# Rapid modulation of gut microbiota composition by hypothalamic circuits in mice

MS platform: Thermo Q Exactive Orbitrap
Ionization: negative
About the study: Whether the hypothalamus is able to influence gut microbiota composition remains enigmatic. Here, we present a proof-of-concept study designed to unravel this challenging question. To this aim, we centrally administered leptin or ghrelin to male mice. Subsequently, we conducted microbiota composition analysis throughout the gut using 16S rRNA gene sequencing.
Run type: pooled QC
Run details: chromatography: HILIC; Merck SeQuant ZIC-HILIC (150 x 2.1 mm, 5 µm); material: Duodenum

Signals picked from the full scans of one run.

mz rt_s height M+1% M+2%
91.0223 254 2.6e4 - -
142.9251 254 2.5e4 - -
90.9857 254 2.1e4 - -
494.2575 257 3.4e5 38 -
103.0047 257 3.4e5 - -
373.1730 257 2.3e5 - -
173.0575 257 2.0e5 - -
494.3115 257 1.6e5 31 -
195.8115 257 1.3e5 - -
556.3319 257 9.9e4 29 -
436.1685 257 8.2e4 - -
72.9933 257 7.7e4 - -
245.1143 257 7.6e4 - -
409.1489 257 7.4e4 - -
229.0485 257 7.0e4 - -
236.0529 257 5.7e4 - -
163.9094 257 5.5e4 - -
771.5188 257 4.7e4 - -
179.0361 257 4.0e4 - -
169.0153 257 3.6e4 - -
310.1770 257 3.6e4 - -
478.2113 257 3.4e4 - -
153.8697 257 3.2e4 - -
201.0352 257 2.9e4 - -
280.0784 260 3.9e5 - -
253.0598 260 3.1e5 - -
208.0290 260 2.3e5 25 -
773.5365 260 2.1e5 47 -
261.1088 260 1.3e5 - -
528.2625 260 1.2e5 - -
191.0571 260 1.1e5 - -
255.0570 260 1.1e5 - -
206.0463 260 8.0e4 - -
209.0671 260 7.1e4 - -
416.1928 260 5.8e4 - -
115.0162 260 5.8e4 - -
322.0892 260 4.7e4 - -
137.0003 260 4.5e4 - -
106.0421 260 4.1e4 - -
122.0260 260 4.1e4 - -
92.0106 260 3.9e4 - -
129.0318 260 3.8e4 - -
62.9853 260 3.7e4 - -
221.0306 260 3.4e4 - -
112.0166 260 3.4e4 - -
766.5411 260 3.3e4 - -
385.1723 260 3.3e4 - -
354.1228 260 2.9e4 - -
211.0362 260 2.5e4 - -
745.5035 263 3.4e5 52 -
329.0853 263 3.2e5 - -
134.0485 263 2.3e5 - -
304.0631 263 2.2e5 - -
112.9828 263 8.6e4 - -
647.3444 263 5.5e4 - -
163.0622 263 4.5e4 - -
188.0107 263 3.5e4 - -
140.0002 263 3.0e4 - -
142.9829 263 2.4e4 - -
187.0987 263 2.1e4 - -
554.3164 267 5.3e5 33 -
218.0674 267 4.6e5 - -
182.9826 267 4.0e5 - -
66.0097 267 3.6e5 - -
329.1028 267 3.0e5 15 -
228.9850 267 2.4e5 - -
775.5507 267 1.3e5 32 -
183.0052 267 1.2e5 - -
200.0321 267 1.2e5 - -
511.2549 267 1.0e5 - -
310.9318 267 1.0e5 - -
439.1612 267 9.9e4 - -
371.1936 267 9.6e4 - -
521.2381 267 9.2e4 - -
130.0522 267 9.1e4 - -
376.1187 267 9.1e4 - -
186.0781 267 8.9e4 - -
82.9465 267 8.3e4 - -
251.0596 267 4.9e4 - -
110.9770 267 3.3e4 - -
226.0576 267 3.0e4 - -
94.0121 267 2.9e4 - -
184.9852 267 2.7e4 - -
127.0525 267 2.6e4 - -
177.0423 267 2.5e4 - -
525.2696 267 1.9e4 - -
422.1530 270 1.1e5 - -
351.1157 270 1.1e5 - -
180.9821 270 1.0e5 - -
324.0965 270 9.1e4 - -
325.1842 270 6.5e4 - -
114.0209 270 6.3e4 - -
312.9289 270 6.0e4 - -
377.1453 270 5.1e4 - -
529.2650 270 5.0e4 - -
395.1341 270 4.8e4 - -
158.0468 270 4.5e4 - -
122.9771 270 3.9e4 - -
151.0160 270 3.8e4 - -
228.9033 270 3.4e4 - -
79.9565 270 3.3e4 - -
885.5544 270 2.9e4 - -
164.9950 270 2.4e4 - -
168.0314 270 2.3e4 - -
136.9925 270 2.0e4 - -
198.0274 273 4.0e5 - -
225.0632 273 2.2e5 - -
288.1199 273 1.9e5 - -
156.0313 273 1.3e5 - -
241.0470 273 8.6e4 - -
311.1685 273 8.0e4 - -
401.1455 273 3.9e4 - -
333.1418 273 3.2e4 - -
143.0361 273 3.1e4 - -
135.0264 276 3.7e5 - -
203.0194 276 1.5e5 - -
337.0387 276 1.2e5 - -
276.9886 276 6.8e4 - -
192.9906 276 5.5e4 - -
385.2093 276 5.1e4 - -
262.9743 276 4.7e4 - -
139.0160 276 4.6e4 - -
499.2730 276 4.2e4 - -
308.0809 276 3.3e4 - -
297.9850 276 3.3e4 - -
344.9794 276 3.2e4 - -
86.0015 276 3.1e4 - -
120.0216 276 2.9e4 - -
218.0130 276 2.8e4 - -
90.9847 276 2.1e4 - -
131.0361 280 3.5e5 - -
263.0381 280 2.8e5 - -
119.0362 280 2.7e5 - -
533.1653 280 1.7e5 32 -
239.0773 280 1.6e5 - -
255.0097 280 1.5e5 - -
113.0257 280 1.1e5 - -
186.0418 280 6.0e4 - -
350.1281 280 5.7e4 - -
278.9857 280 5.1e4 - -
243.9923 280 5.0e4 - -
339.2002 280 4.7e4 - -
531.2990 280 4.5e4 - -
160.8980 280 3.9e4 - -
140.9816 280 3.7e4 - -
119.9483 280 3.5e4 - -
71.0139 283 1.8e5 - -
132.0315 283 8.2e4 - -
101.0255 283 5.5e4 - -
237.0256 283 5.1e4 - -
135.8959 283 4.3e4 - -
153.8697 283 3.0e4 - -
503.1556 283 3.0e4 - -
162.8952 283 3.0e4 - -
134.0484 286 4.7e5 - -
570.3109 286 2.4e5 37 -
197.0438 286 9.3e4 - -
199.8056 286 8.4e4 - -
163.0623 286 8.2e4 - -
161.0465 286 7.6e4 - -
259.8158 286 6.3e4 - -
155.8753 286 4.4e4 - -
399.1656 286 3.0e4 - -
393.1260 286 2.8e4 - -
150.0320 286 2.4e4 - -
281.0543 289 4.4e5 - -
182.9813 289 3.6e5 - -
223.0497 289 3.2e5 - -
136.8644 289 2.9e5 - -
197.8085 289 2.8e5 - -
291.0831 289 2.7e5 19 -
308.0734 289 2.5e5 - -
259.0222 289 2.1e5 - -
195.8114 289 1.6e5 - -
347.1349 289 1.1e5 - -
225.0465 289 1.1e5 - -
265.0824 289 9.7e4 - -
236.0603 289 8.5e4 - -
236.0052 289 7.5e4 - -
190.9294 289 7.1e4 - -
702.3663 289 6.7e4 - -
221.9032 289 6.5e4 - -
268.0306 289 5.0e4 - -
212.9997 289 4.6e4 - -
238.0206 289 4.5e4 - -
169.8352 289 4.0e4 - -
165.0204 289 3.9e4 - -
91.0191 289 3.9e4 - -
243.0092 289 3.7e4 - -
403.1977 289 3.4e4 - -
154.0156 289 2.4e4 - -
740.5228 289 2.4e4 - -
245.9470 289 2.2e4 - -
175.0618 289 2.2e4 - -
113.0193 289 2.1e4 - -
187.8617 293 4.6e5 - -
164.8371 293 4.6e5 - -
231.9319 293 4.4e5 - -
133.0155 293 4.1e5 - -
189.8588 293 2.9e5 - -
